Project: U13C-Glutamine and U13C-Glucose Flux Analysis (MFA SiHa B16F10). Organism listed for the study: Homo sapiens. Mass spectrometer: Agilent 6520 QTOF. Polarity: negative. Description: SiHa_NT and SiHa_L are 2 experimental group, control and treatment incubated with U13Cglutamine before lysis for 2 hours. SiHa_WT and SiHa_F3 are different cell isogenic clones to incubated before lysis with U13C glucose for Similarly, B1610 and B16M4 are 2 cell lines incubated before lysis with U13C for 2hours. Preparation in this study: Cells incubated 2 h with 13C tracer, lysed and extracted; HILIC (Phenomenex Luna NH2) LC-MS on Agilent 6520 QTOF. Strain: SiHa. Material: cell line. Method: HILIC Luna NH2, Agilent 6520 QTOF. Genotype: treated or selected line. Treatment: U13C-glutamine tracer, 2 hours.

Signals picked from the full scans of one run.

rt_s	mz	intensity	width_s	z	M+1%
399	210.924	1.0e3	31	-	-
400	327.029	9.8e2	22	-	-
401	465.168	1.7e3	57	-	-
402	263.006	2.4e3	22	-	-
402	297.021	1.7e3	23	-	-
402	768.544	1.6e3	46	-	-
403	794.558	2.6e3	54	1	52
403	367.242	1.9e3	54	1	37
403	209.068	1.2e3	88	-	-
403	599.239	1.1e3	10	-	-
403	286.092	9.8e2	5	-	-
404	227.201	1.6e3	46	-	-
404	233.924	9.8e2	52	-	-
405	744.546	2.8e3	46	-	-
405	291.099	1.2e3	64	-	-
405	514.283	1.1e3	22	-	-
406	120.038	1.8e3	158	-	-
406	212.075	9.8e2	5	-	-
407	249.035	2.7e3	33	-	-
407	809.515	1.5e3	29	-	-
407	599.232	1.4e3	113	1	60
407	751.547	1.2e3	86	-	-
407	519.110	1.2e3	44	-	-
407	854.562	1.1e3	41	-	-
407	334.142	9.8e2	25	-	-
408	174.058	1.4e3	22	-	-
408	272.101	1.3e3	62	-	-
408	203.081	1.2e3	16	-	-
409	253.019	1.9e3	67	1	28
409	297.017	1.7e3	8	-	-
409	290.060	1.1e3	15	-	-
409	967.999	1.0e3	92	-	-
410	443.131	3.0e3	55	-	-
410	285.045	2.1e3	120	-	-
410	369.243	1.2e3	29	-	-
411	235.181	1.6e3	105	-	-
411	782.497	9.6e2	29	1	75
412	808.513	2.4e3	33	-	-
412	208.934	1.3e3	26	-	-
412	257.925	1.2e3	99	-	-
412	217.031	1.2e3	23	-	-
414	174.955	3.1e3	198	-	-
414	242.175	2.9e3	24	-	-
414	173.085	1.4e3	20	-	-
414	444.133	1.0e3	46	-	-
415	269.017	2.2e3	15	-	-
415	325.032	2.1e3	49	1	31
415	274.052	1.1e3	40	-	-
415	356.997	1.0e3	17	-	-
417	160.042	1.0e3	15	-	-
419	750.542	2.4e3	174	-	-
419	635.208	1.9e3	53	-	-
420	318.097	2.8e3	19	-	-
420	156.946	2.1e3	96	-	-
420	444.128	1.1e3	13	-	-
421	208.070	3.0e3	182	-	-
421	785.517	2.0e3	20	-	-
421	120.036	1.7e3	11	-	-
422	352.857	1.3e3	34	-	-
422	338.894	1.1e3	26	-	-
422	776.564	9.8e2	11	-	-
423	173.090	1.5e3	7	-	-
423	210.919	1.2e3	38	-	-
424	448.305	3.1e3	23	1	38
424	194.932	2.0e3	27	-	-
424	822.574	1.4e3	54	-	-
424	637.207	1.0e3	47	-	-
424	197.013	9.9e2	16	-	-
425	263.010	1.5e3	6	-	-
425	291.101	1.4e3	11	-	-
425	143.106	1.3e3	74	-	-
426	202.107	1.4e3	16	-	-
427	847.600	1.8e3	65	-	-
427	806.989	1.7e3	33	-	-
427	186.973	1.6e3	175	-	-
427	699.495	1.1e3	38	-	-
427	171.139	1.0e3	24	-	-
428	93.035	1.4e3	50	-	-
428	772.517	1.2e3	40	1	44
428	334.142	1.1e3	27	-	-
429	233.046	1.4e3	51	-	-
431	174.059	1.3e3	37	-	-
431	235.181	1.2e3	15	-	-
431	157.086	1.1e3	7	-	-
431	370.867	1.1e3	32	-	-
432	275.106	2.1e3	242	-	-
433	254.904	1.1e3	14	-	-
434	80.917	2.0e3	17	-	-
434	616.429	1.7e3	14	-	-
434	176.983	1.4e3	68	-	-
434	291.097	1.1e3	49	-	-
434	318.142	1.1e3	15	-	-
435	618.429	2.1e3	15	1	36
435	116.962	1.8e3	84	-	-
436	679.156	1.2e3	14	1	46
436	270.880	9.8e2	47	-	-
436	486.086	9.6e2	21	-	-
437	173.091	1.8e3	11	-	-
437	290.992	1.5e3	13	-	-
438	487.080	2.6e3	15	1	34
